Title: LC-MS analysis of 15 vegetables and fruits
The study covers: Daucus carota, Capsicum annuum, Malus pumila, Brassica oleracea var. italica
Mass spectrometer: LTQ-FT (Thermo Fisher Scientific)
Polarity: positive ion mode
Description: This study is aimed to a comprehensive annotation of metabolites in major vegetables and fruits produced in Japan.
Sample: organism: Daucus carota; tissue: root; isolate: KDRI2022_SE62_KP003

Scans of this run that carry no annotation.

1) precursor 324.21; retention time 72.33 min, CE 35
(268.13 | 100)

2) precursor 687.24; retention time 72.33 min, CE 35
(251.32 | 9)
(263.55 | 13)
(279.17 | 9)
(305.24 | 4)
(307.16 | 52)
(309.15 | 7)
(319.32 | 5)
(322.94 | 9)
(339.22 | 100)
(341.13 | 5)
(351.22 | 22)
(368.84 | 22)
(371.18 | 7)
(385.24 | 8)
(398.99 | 5)
(414.31 | 6)
(437.53 | 7)
(438.70 | 4)
(469.11 | 13)
(499.40 | 41)
(507.34 | 7)
(525.54 | 7)
(526.23 | 5)
(531.09 | 21)
(541.04 | 8)
(563.55 | 10)
(568.44 | 6)
(570.24 | 6)
(597.00 | 9)
(607.38 | 5)
(615.53 | 6)
(624.18 | 5)
(627.44 | 5)
(645.95 | 6)
(669.12 | 35)
(678.77 | 6)

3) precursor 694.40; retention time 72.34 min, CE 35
(203.22 | 27)
(213.97 | 18)
(261.09 | 21)
(279.32 | 26)
(284.88 | 17)
(286.94 | 28)
(311.51 | 82)
(344.17 | 39)
(345.37 | 53)
(353.38 | 100)
(380.01 | 56)
(405.11 | 18)
(422.46 | 57)
(443.06 | 18)
(457.01 | 68)
(497.43 | 62)
(527.74 | 21)
(563.02 | 30)
(568.57 | 17)
(593.23 | 73)
(608.05 | 30)
(609.24 | 27)
(621.97 | 33)
(632.11 | 30)
(633.58 | 31)
(634.26 | 34)
(636.96 | 55)
(639.50 | 17)
(643.25 | 55)
(645.74 | 53)
(647.91 | 22)
(651.33 | 17)
(658.33 | 89)
(659.36 | 100)
(663.43 | 91)
(676.28 | 37)

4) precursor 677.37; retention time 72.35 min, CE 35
(230.08 | 9)
(237.26 | 8)
(295.30 | 29)
(314.30 | 21)
(324.32 | 10)
(327.43 | 8)
(343.08 | 38)
(369.06 | 11)
(415.27 | 12)
(418.82 | 46)
(439.39 | 27)
(440.80 | 73)
(448.23 | 15)
(459.53 | 23)
(461.19 | 8)
(471.40 | 23)
(477.40 | 12)
(483.32 | 31)
(496.28 | 12)
(497.34 | 13)
(501.52 | 8)
(503.42 | 19)
(510.17 | 19)
(520.92 | 57)
(561.47 | 11)
(573.15 | 23)
(589.49 | 32)
(592.79 | 31)
(615.61 | 19)
(623.13 | 34)
(631.15 | 8)
(634.48 | 41)
(635.68 | 28)
(645.08 | 68)
(658.98 | 100)
(660.75 | 10)

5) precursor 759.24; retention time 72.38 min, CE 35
(359.19 | 4)
(451.22 | 9)
(483.14 | 73)
(621.10 | 100)

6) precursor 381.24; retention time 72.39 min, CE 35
(321.27 | 4)
(323.22 | 9)
(335.11 | 6)
(363.23 | 100)

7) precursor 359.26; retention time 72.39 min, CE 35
(247.22 | 7)
(251.26 | 14)
(323.27 | 9)
(341.15 | 100)

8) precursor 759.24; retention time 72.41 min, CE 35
(346.90 | 7)
(451.15 | 7)
(452.27 | 6)
(465.42 | 4)
(483.17 | 57)
(484.24 | 55)
(501.34 | 5)
(621.09 | 85)
(622.31 | 100)

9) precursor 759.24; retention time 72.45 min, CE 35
(359.25 | 7)
(451.20 | 6)
(483.17 | 79)
(621.19 | 100)

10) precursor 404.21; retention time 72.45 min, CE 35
(337.25 | 7)
(341.23 | 19)
(355.15 | 14)
(359.24 | 7)
(369.31 | 5)
(386.34 | 19)
(387.06 | 100)

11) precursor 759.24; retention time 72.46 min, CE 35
(347.28 | 4)
(359.11 | 5)
(360.15 | 7)
(451.25 | 6)
(452.35 | 9)
(467.21 | 4)
(468.14 | 5)
(483.17 | 73)
(484.26 | 49)
(590.25 | 5)
(621.19 | 90)
(622.20 | 100)

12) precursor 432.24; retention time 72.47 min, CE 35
(267.01 | 6)
(281.05 | 10)
(369.24 | 7)
(387.07 | 100)

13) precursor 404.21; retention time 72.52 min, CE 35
(341.30 | 6)
(355.16 | 6)
(386.95 | 100)

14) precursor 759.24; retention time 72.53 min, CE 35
(359.15 | 7)
(451.24 | 7)
(483.19 | 72)
(621.10 | 100)

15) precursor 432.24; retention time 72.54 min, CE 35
(267.08 | 6)
(280.97 | 9)
(369.22 | 9)
(387.17 | 100)

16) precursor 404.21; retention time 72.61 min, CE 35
(387.04 | 100)

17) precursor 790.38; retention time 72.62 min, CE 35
(280.90 | 24)
(361.05 | 17)
(367.28 | 40)
(384.19 | 4)
(403.65 | 78)
(418.33 | 19)
(439.32 | 16)
(454.98 | 19)
(459.03 | 18)
(472.64 | 27)
(479.23 | 9)
(489.26 | 6)
(503.69 | 4)
(543.38 | 5)
(567.46 | 24)
(574.07 | 4)
(582.27 | 17)
(583.24 | 46)
(593.58 | 10)
(603.99 | 19)
(619.31 | 26)
(647.11 | 10)
(675.08 | 27)
(687.56 | 6)
(700.61 | 17)
(709.64 | 26)
(753.92 | 23)
(754.96 | 16)
(758.47 | 18)
(760.52 | 19)
(771.52 | 100)
(772.45 | 90)
(773.27 | 15)
(790.35 | 14)

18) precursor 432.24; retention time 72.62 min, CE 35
(263.10 | 5)
(267.03 | 5)
(281.10 | 11)
(369.21 | 6)
(387.06 | 100)

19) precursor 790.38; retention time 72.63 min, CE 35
(276.77 | 7)
(321.07 | 13)
(346.21 | 9)
(352.28 | 43)
(354.00 | 34)
(372.98 | 34)
(385.17 | 14)
(445.22 | 22)
(455.31 | 13)
(483.02 | 24)
(499.27 | 27)
(513.05 | 18)
(531.26 | 8)
(532.48 | 16)
(536.40 | 7)
(600.66 | 37)
(601.53 | 6)
(602.77 | 76)
(603.78 | 18)
(615.61 | 8)
(626.96 | 17)
(635.18 | 11)
(657.53 | 8)
(668.87 | 10)
(673.84 | 25)
(703.07 | 31)
(759.26 | 100)
(773.41 | 28)
(782.74 | 41)

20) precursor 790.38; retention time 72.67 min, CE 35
(284.16 | 14)
(323.37 | 12)
(347.23 | 12)
(355.00 | 11)
(387.19 | 62)
(403.57 | 50)
(409.41 | 31)
(413.89 | 10)
(421.93 | 24)
(432.25 | 11)
(457.44 | 10)
(507.11 | 7)
(523.45 | 18)
(536.25 | 13)
(568.27 | 20)
(577.44 | 8)
(591.02 | 16)
(594.35 | 23)
(600.72 | 36)
(604.08 | 16)
(610.58 | 13)
(621.42 | 18)
(641.97 | 15)
(657.52 | 19)
(699.17 | 35)
(709.49 | 22)
(712.76 | 18)
(715.38 | 9)
(727.08 | 15)
(729.21 | 10)
(731.98 | 22)
(749.49 | 19)
(753.26 | 9)
(754.31 | 23)
(771.52 | 64)
(772.24 | 100)

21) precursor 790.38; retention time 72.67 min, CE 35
(249.92 | 10)
(345.44 | 27)
(389.15 | 15)
(404.42 | 56)
(465.44 | 21)
(472.91 | 41)
(483.30 | 69)
(489.31 | 9)
(492.40 | 7)
(493.47 | 30)
(514.94 | 35)
(526.06 | 38)
(581.07 | 13)
(583.13 | 38)
(618.34 | 18)
(653.23 | 52)
(670.97 | 60)
(696.90 | 14)
(703.50 | 15)
(709.30 | 20)
(728.39 | 12)
(734.13 | 21)
(762.49 | 6)
(770.71 | 48)
(771.56 | 65)
(773.43 | 100)

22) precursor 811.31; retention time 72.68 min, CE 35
(317.70 | 49)
(355.30 | 27)
(372.22 | 22)
(409.32 | 98)
(425.14 | 55)
(469.97 | 48)
(510.03 | 37)
(522.01 | 47)
(524.56 | 76)
(553.20 | 11)
(565.24 | 81)
(567.43 | 44)
(595.80 | 15)
(605.49 | 75)
(663.84 | 53)
(673.73 | 39)
(679.21 | 85)
(690.98 | 11)
(746.39 | 33)
(755.20 | 55)
(774.99 | 100)
(776.32 | 28)

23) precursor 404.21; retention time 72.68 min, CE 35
(387.52 | 40)
(388.23 | 100)

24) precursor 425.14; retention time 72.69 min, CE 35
(131.31 | 6)
(197.20 | 17)
(205.25 | 5)
(212.03 | 16)
(212.91 | 5)
(263.07 | 5)
(264.41 | 17)
(266.71 | 10)
(281.00 | 23)
(282.70 | 13)
(285.05 | 12)
(293.29 | 19)
(295.07 | 5)
(300.45 | 25)
(304.54 | 10)
(305.61 | 5)
(313.36 | 9)
(335.12 | 10)
(345.58 | 8)
(346.19 | 13)
(349.06 | 9)
(351.29 | 11)
(363.70 | 9)
(364.44 | 15)
(365.30 | 22)
(366.18 | 6)
(367.31 | 45)
(378.25 | 14)
(379.39 | 15)
(382.41 | 18)
(383.26 | 20)
(387.66 | 16)
(389.46 | 17)
(396.25 | 20)
(406.30 | 51)
(407.24 | 100)

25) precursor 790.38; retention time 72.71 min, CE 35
(256.17 | 10)
(265.19 | 8)
(286.98 | 6)
(305.22 | 10)
(333.07 | 12)
(350.88 | 5)
(387.22 | 22)
(404.03 | 37)
(411.22 | 6)
(469.09 | 5)
(477.01 | 11)
(488.03 | 22)
(507.31 | 18)
(532.08 | 8)
(541.45 | 6)
(563.53 | 5)
(567.28 | 9)
(575.39 | 16)
(609.24 | 24)
(639.32 | 30)
(669.63 | 12)
(670.57 | 18)
(680.04 | 17)
(687.29 | 7)
(702.12 | 24)
(718.44 | 21)
(743.88 | 28)
(745.17 | 15)
(771.83 | 100)

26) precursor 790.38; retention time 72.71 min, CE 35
(335.05 | 7)
(339.00 | 38)
(387.95 | 13)
(403.54 | 13)
(413.02 | 70)
(430.02 | 43)
(435.67 | 30)
(441.39 | 23)
(460.92 | 18)
(471.24 | 18)
(525.18 | 23)
(552.95 | 20)
(565.19 | 12)
(585.60 | 28)
(587.40 | 100)
(588.24 | 33)
(654.28 | 58)
(661.50 | 55)
(672.15 | 32)
(688.61 | 7)
(737.44 | 21)
(754.74 | 36)
(759.02 | 19)
(765.22 | 40)
(772.51 | 59)
(774.05 | 17)

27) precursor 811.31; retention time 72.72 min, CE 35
(323.81 | 28)
(363.05 | 23)
(423.31 | 58)
(425.30 | 100)
(459.31 | 82)
(467.29 | 17)
(469.46 | 38)
(472.39 | 68)
(482.40 | 23)
(498.09 | 19)
(510.72 | 53)
(523.33 | 43)
(528.72 | 64)
(533.59 | 94)
(537.99 | 21)
(569.53 | 21)
(598.15 | 82)
(600.42 | 72)
(631.23 | 59)
(646.32 | 40)
(675.79 | 31)
(691.49 | 97)
(737.49 | 38)
(752.83 | 81)
(764.39 | 24)
(766.58 | 92)
(783.92 | 36)
(792.54 | 57)
(793.36 | 78)
(794.11 | 30)
(809.18 | 24)

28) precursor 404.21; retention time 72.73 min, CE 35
(387.39 | 20)
(388.04 | 100)

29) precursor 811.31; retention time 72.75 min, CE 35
(421.51 | 33)
(440.42 | 15)
(552.24 | 100)
(555.87 | 24)
(631.08 | 42)
(661.75 | 14)
(665.17 | 24)
(673.20 | 22)
(730.53 | 40)
(749.18 | 41)
(774.74 | 28)
(776.97 | 12)
(792.26 | 79)
(793.49 | 13)

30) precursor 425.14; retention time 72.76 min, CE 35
(169.14 | 34)
(179.05 | 11)
(210.34 | 39)
(215.02 | 15)
(223.06 | 44)
(239.05 | 14)
(242.95 | 11)
(251.12 | 21)
(254.82 | 24)
(262.95 | 15)
(272.12 | 20)
(287.07 | 47)
(296.11 | 17)
(312.29 | 25)
(319.24 | 11)
(321.23 | 11)
(325.22 | 31)
(326.22 | 34)
(329.12 | 11)
(332.03 | 69)
(346.70 | 13)
(350.16 | 34)
(354.87 | 29)
(361.11 | 20)
(363.02 | 12)
(365.28 | 30)
(366.17 | 14)
(369.11 | 13)
(378.16 | 93)
(389.19 | 11)
(393.04 | 10)
(397.42 | 57)
(406.31 | 62)
(407.18 | 100)
(408.51 | 36)
(425.34 | 18)
